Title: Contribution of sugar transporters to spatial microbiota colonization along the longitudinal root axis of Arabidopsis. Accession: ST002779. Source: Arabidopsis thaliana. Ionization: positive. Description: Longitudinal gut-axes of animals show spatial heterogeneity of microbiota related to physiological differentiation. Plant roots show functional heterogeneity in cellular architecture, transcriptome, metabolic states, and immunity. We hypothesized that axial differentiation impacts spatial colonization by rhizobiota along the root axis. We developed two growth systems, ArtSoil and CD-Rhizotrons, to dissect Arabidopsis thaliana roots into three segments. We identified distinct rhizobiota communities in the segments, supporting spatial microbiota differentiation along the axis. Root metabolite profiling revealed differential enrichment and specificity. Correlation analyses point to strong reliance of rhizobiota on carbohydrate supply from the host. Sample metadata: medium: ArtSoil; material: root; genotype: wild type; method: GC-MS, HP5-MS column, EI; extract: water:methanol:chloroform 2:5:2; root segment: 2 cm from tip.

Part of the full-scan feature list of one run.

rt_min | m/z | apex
5.22 | 184.049 | 1.5e5
5.22 | 214.061 | 5.3e4
5.22 | 229.085 | 1.9e4
5.26 | 73.051 | 7.8e5
5.26 | 200.082 | 4.3e5
5.26 | 89.046 | 6.5e4
5.26 | 108.031 | 5.5e4
5.26 | 80.037 | 4.9e4
5.26 | 88.062 | 4.2e4
5.26 | 199.063 | 3.7e4
5.26 | 86.046 | 2.8e4
5.26 | 81.019 | 2.2e4
5.26 | 177.114 | 1.8e4
5.26 | 157.066 | 1.6e4
5.26 | 75.030 | 3.4e5
5.26 | 77.026 | 2.9e5
5.26 | 68.998 | 1.1e5
5.26 | 146.088 | 4.7e4
5.26 | 78.028 | 4.4e4
5.26 | 110.027 | 3.1e4
5.26 | 76.029 | 2.8e4
5.26 | 72.042 | 2.5e4
5.26 | 60.029 | 2.3e4
5.26 | 119.081 | 1.9e4
5.26 | 63.009 | 1.7e4
5.26 | 61.016 | 1.5e4
5.26 | 131.071 | 1.6e4
5.28 | 147.181 | 1.8e4
5.28 | 191.123 | 1.9e4
5.29 | 131.041 | 2.5e4
5.29 | 281.066 | 5.5e5
5.29 | 265.033 | 9.0e4
5.29 | 249.001 | 5.2e4
5.29 | 207.044 | 3.2e4
5.29 | 192.994 | 2.8e4
5.30 | 221.096 | 3.1e5
5.30 | 263.126 | 5.3e4
5.30 | 175.050 | 1.7e4
5.30 | 189.031 | 1.5e4
5.31 | 79.045 | 1.6e5
5.36 | 132.089 | 3.1e4
5.36 | 89.046 | 1.7e4
5.45 | 113.058 | 2.4e5
5.45 | 128.082 | 1.9e4
5.52 | 281.065 | 6.2e4
5.56 | 89.044 | 3.7e4
5.56 | 104.057 | 2.4e4
5.74 | 102.042 | 1.7e4
5.75 | 131.090 | 2.3e4
5.82 | 152.060 | 1.7e5
5.82 | 166.076 | 2.9e4
5.85 | 207.043 | 4.4e5
5.85 | 295.118 | 1.2e5
5.85 | 191.011 | 2.5e4
5.85 | 225.054 | 2.1e4
5.85 | 73.128 | 1.8e4
6.05 | 209.039 | 1.2e5
6.05 | 210.039 | 1.7e4
6.05 | 207.044 | 8.4e5
6.05 | 295.119 | 2.2e5
6.05 | 208.044 | 1.7e5
6.05 | 191.012 | 5.1e4
6.05 | 225.054 | 4.0e4
6.05 | 73.128 | 3.8e4
6.05 | 279.086 | 2.5e4
6.05 | 247.022 | 1.9e4
6.06 | 130.075 | 1.4e5
6.06 | 134.050 | 1.4e5
6.06 | 107.023 | 7.8e4
6.06 | 184.049 | 7.5e4
6.06 | 199.074 | 7.3e4
6.06 | 110.027 | 3.7e4
6.06 | 72.042 | 2.4e4
6.06 | 131.073 | 1.9e4
6.06 | 64.015 | 1.7e4
6.06 | 60.028 | 1.6e4
6.06 | 77.105 | 1.6e4
6.10 | 147.074 | 1.1e6
6.10 | 73.051 | 1.1e6
6.10 | 117.079 | 4.8e5
6.10 | 191.101 | 1.8e5
6.10 | 190.094 | 1.7e5
6.10 | 149.063 | 1.4e5
6.10 | 66.024 | 7.1e4
6.10 | 133.047 | 5.5e4
6.10 | 131.042 | 5.5e4
6.10 | 219.098 | 4.6e4
6.10 | 192.100 | 3.7e4
6.10 | 88.039 | 2.2e4
6.10 | 150.062 | 1.7e4
6.10 | 61.014 | 1.6e4
6.10 | 129.044 | 1.5e4
6.10 | 75.107 | 1.5e4
6.10 | 175.069 | 1.5e4
6.12 | 131.095 | 1.3e5
6.12 | 110.027 | 4.9e4
6.12 | 200.081 | 3.8e4
6.13 | 115.063 | 2.2e4
6.14 | 153.055 | 1.7e4
6.19 | 173.108 | 4.2e4
6.19 | 117.042 | 2.9e4
6.19 | 131.052 | 1.9e4
6.25 | 131.044 | 1.9e4
6.25 | 66.024 | 2.2e4
6.25 | 177.085 | 2.1e4
6.25 | 147.181 | 2.1e4
6.31 | 131.041 | 1.5e4
6.38 | 72.084 | 2.0e4
6.40 | 131.044 | 1.6e4
6.45 | 154.039 | 3.2e4
6.56 | 244.055 | 2.1e4
6.57 | 116.094 | 8.5e4
6.58 | 204.097 | 1.7e4
6.75 | 102.078 | 2.1e4
6.80 | 281.063 | 2.9e4
7.01 | 147.074 | 6.1e6
7.01 | 73.051 | 4.4e6
7.01 | 133.057 | 2.1e6
7.01 | 220.093 | 1.2e6
7.01 | 235.118 | 1.1e6
7.01 | 149.062 | 1.0e6
7.01 | 205.105 | 5.7e5
7.01 | 75.033 | 5.6e5
7.01 | 131.041 | 5.0e5
7.01 | 146.088 | 4.9e5
7.01 | 160.033 | 4.9e5
7.01 | 86.046 | 4.8e5
7.01 | 190.082 | 4.7e5
7.01 | 100.026 | 4.6e5
7.01 | 74.051 | 4.4e5
7.01 | 89.046 | 3.6e5
7.01 | 134.056 | 3.4e5
7.01 | 72.041 | 2.8e5
7.01 | 162.096 | 2.7e5
7.01 | 71.993 | 2.4e5
7.01 | 132.039 | 2.0e5
7.01 | 103.049 | 1.9e5
7.01 | 135.052 | 1.8e5
7.01 | 174.049 | 1.5e5
7.01 | 69.978 | 1.5e5
7.01 | 150.060 | 1.4e5
7.01 | 119.040 | 1.2e5
7.01 | 86.009 | 1.1e5
7.01 | 163.077 | 1.0e5
7.01 | 117.025 | 9.7e4
7.01 | 115.009 | 7.9e4
7.01 | 151.052 | 6.6e4
7.01 | 61.018 | 6.3e4
7.01 | 60.034 | 6.2e4
7.01 | 130.064 | 5.9e4
7.01 | 66.024 | 5.6e4
7.01 | 102.036 | 5.5e4
7.01 | 117.057 | 5.4e4
7.01 | 103.008 | 4.4e4
7.01 | 76.032 | 4.2e4
7.01 | 101.026 | 4.2e4
7.01 | 88.033 | 4.0e4
7.01 | 70.024 | 3.7e4
7.01 | 188.065 | 3.6e4
7.01 | 118.035 | 3.3e4
7.01 | 105.027 | 3.2e4
7.01 | 104.054 | 3.0e4
7.01 | 164.085 | 3.0e4
7.01 | 175.058 | 2.9e4
7.01 | 71.034 | 2.6e4
7.01 | 116.023 | 2.1e4
7.01 | 113.029 | 1.9e4
7.01 | 136.050 | 1.8e4
7.01 | 158.017 | 1.8e4
7.01 | 144.000 | 1.7e4
7.01 | 148.180 | 7.5e4
7.03 | 355.087 | 2.0e5
7.03 | 267.012 | 1.7e5
7.17 | 355.087 | 1.8e4
7.17 | 267.012 | 1.6e4
7.34 | 180.093 | 2.5e4
7.40 | 265.033 | 3.3e4
7.40 | 249.001 | 2.1e4
7.40 | 281.065 | 2.8e5
7.40 | 369.140 | 9.8e4
7.40 | 207.042 | 2.0e4
7.40 | 147.181 | 1.7e4
7.44 | 241.060 | 8.5e4
7.44 | 163.069 | 1.5e4
7.52 | 184.049 | 3.7e4
7.55 | 86.046 | 4.2e4
7.55 | 102.042 | 3.5e4
7.55 | 130.068 | 3.1e4
7.55 | 60.034 | 3.0e4
7.55 | 119.082 | 2.7e4
7.55 | 104.059 | 2.5e4
7.55 | 72.042 | 1.6e4
7.55 | 73.051 | 2.6e6
7.55 | 132.091 | 2.0e6
7.55 | 89.046 | 3.5e5
7.55 | 75.038 | 1.5e5
7.55 | 103.062 | 6.2e4
7.55 | 191.126 | 5.6e4
7.55 | 146.089 | 3.2e4
7.55 | 99.042 | 2.2e4
